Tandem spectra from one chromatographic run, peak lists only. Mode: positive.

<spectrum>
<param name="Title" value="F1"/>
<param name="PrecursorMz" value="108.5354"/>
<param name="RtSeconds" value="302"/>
<MZ>87.0022 98.5130 99.5330</MZ>
<rel_int>49 100 28</rel_int>
</spectrum>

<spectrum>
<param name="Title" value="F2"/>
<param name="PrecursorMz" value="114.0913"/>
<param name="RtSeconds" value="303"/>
<MZ>81.9985 114.0908</MZ>
<rel_int>40 100</rel_int>
</spectrum>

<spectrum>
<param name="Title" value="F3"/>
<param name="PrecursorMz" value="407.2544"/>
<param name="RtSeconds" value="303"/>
<MZ>80.9434 109.0645 123.1133 132.0990 139.0518 157.0918 175.1513 225.0227 231.1321 249.1254 255.0750 261.9919 264.1586 269.1382 274.9581 282.1611 317.1645 321.1135 364.1980 367.1060 369.1772 389.2493 390.2443 391.2424 391.2817 392.3481 393.2148 407.2522</MZ>
<rel_int>21 31 24 22 21 22 15 17 22 28 19 25 16 26 17 21 25 28 14 22 16 31 24 36 19 14 15 100</rel_int>
</spectrum>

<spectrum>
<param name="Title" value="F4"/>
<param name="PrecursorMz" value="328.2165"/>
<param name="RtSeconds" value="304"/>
<MZ>93.0650 98.9830 111.0792 117.0899 123.0846 123.1221 125.0953 129.0527 149.0643 162.0132 169.0877 174.9908 185.1372 193.1391 199.1499 203.0628 265.2161 279.0840 284.8488 285.2751 291.1914 293.2133 303.2892 305.3144 313.2046</MZ>
<rel_int>33 100 39 26 47 45 48 36 41 39 46 41 52 38 26 21 41 54 26 27 21 39 34 24 39</rel_int>
</spectrum>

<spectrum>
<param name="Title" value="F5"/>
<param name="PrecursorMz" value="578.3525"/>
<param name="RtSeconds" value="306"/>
<MZ>109.0644 125.0997 157.0851 158.0898 171.0969 189.1118 191.1082 227.1275 231.1305 239.0873 245.1375 277.1775 279.0804 320.2802 337.1136 339.1168 355.2154 373.2247 387.2393 409.2290 415.2346 416.2481 433.2531 543.3175 544.3151 546.0101 561.3144 575.3235</MZ>
<rel_int>28 29 28 27 25 34 29 29 27 30 51 30 26 27 30 28 52 100 46 29 25 26 25 75 40 29 37 28</rel_int>
</spectrum>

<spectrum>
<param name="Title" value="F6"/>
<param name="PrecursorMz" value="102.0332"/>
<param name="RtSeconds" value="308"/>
<MZ>88.0233 90.5266 97.0282 99.5314</MZ>
<rel_int>52 67 100 51</rel_int>
</spectrum>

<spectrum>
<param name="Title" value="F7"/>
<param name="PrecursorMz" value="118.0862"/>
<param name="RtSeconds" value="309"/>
<MZ>96.0223 118.0861</MZ>
<rel_int>22 100</rel_int>
</spectrum>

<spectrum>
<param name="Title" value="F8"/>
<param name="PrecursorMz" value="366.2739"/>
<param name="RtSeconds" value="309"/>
<MZ>117.0963 142.9252 151.0979 156.0793 157.0195 183.1034 210.1086 213.1248 231.1562 244.1427 259.2447 267.9165 297.1786 313.2151 319.1536 321.1526 325.9513 348.2195 348.2543 349.2102 350.1995 366.2776</MZ>
<rel_int>20 37 8 34 35 27 20 15 27 14 22 33 22 32 29 23 16 26 68 33 20 100</rel_int>
</spectrum>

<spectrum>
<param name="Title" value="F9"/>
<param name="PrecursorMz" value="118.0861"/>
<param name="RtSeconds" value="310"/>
<MZ>113.0046 118.0860</MZ>
<rel_int>29 100</rel_int>
</spectrum>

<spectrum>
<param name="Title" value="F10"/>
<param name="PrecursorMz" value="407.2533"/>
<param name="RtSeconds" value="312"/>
<MZ>83.9705 121.0396 123.1176 133.1038 135.1159 139.0499 141.0537 155.1384 197.1183 213.1160 227.0609 263.2448 269.2130 337.2670 348.1229 355.2433 360.0592 372.2197 373.2713 389.1805 389.2450 389.2981 390.2447 391.2342 398.8877 399.9604 403.6703 407.2549</MZ>
<rel_int>9 45 9 9 7 7 10 7 6 7 8 8 7 8 8 9 7 7 7 7 28 7 16 7 11 6 8 100</rel_int>
</spectrum>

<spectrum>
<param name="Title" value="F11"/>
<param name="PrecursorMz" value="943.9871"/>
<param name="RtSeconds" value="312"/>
<MZ>148.0853 228.1376 311.0164 311.1602 352.7037 362.0763 365.1240 423.1662 433.6638 489.0892 490.2549 507.2849 527.3959 538.0821 549.2900 603.9515 644.6915 650.4280 670.4900 701.2147 707.6887 743.1958 771.1249 790.4888 900.1548 904.4841 942.3647 943.9874</MZ>
<rel_int>26 21 35 20 35 26 27 30 36 28 21 32 22 24 27 21 23 26 24 26 25 25 21 23 21 23 28 100</rel_int>
</spectrum>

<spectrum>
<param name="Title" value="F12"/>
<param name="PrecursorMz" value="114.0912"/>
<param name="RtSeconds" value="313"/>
<MZ>114.0911 114.1231 114.2484</MZ>
<rel_int>100 21 11</rel_int>
</spectrum>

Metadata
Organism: Homo sapiens
Acquired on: maXis
Clinical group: healthy
Treatment: common beauty products applied
Method: C18 positive ESI, maXis Q-TOF
Material: skin swab, Foot
Time: week 5.5
Project: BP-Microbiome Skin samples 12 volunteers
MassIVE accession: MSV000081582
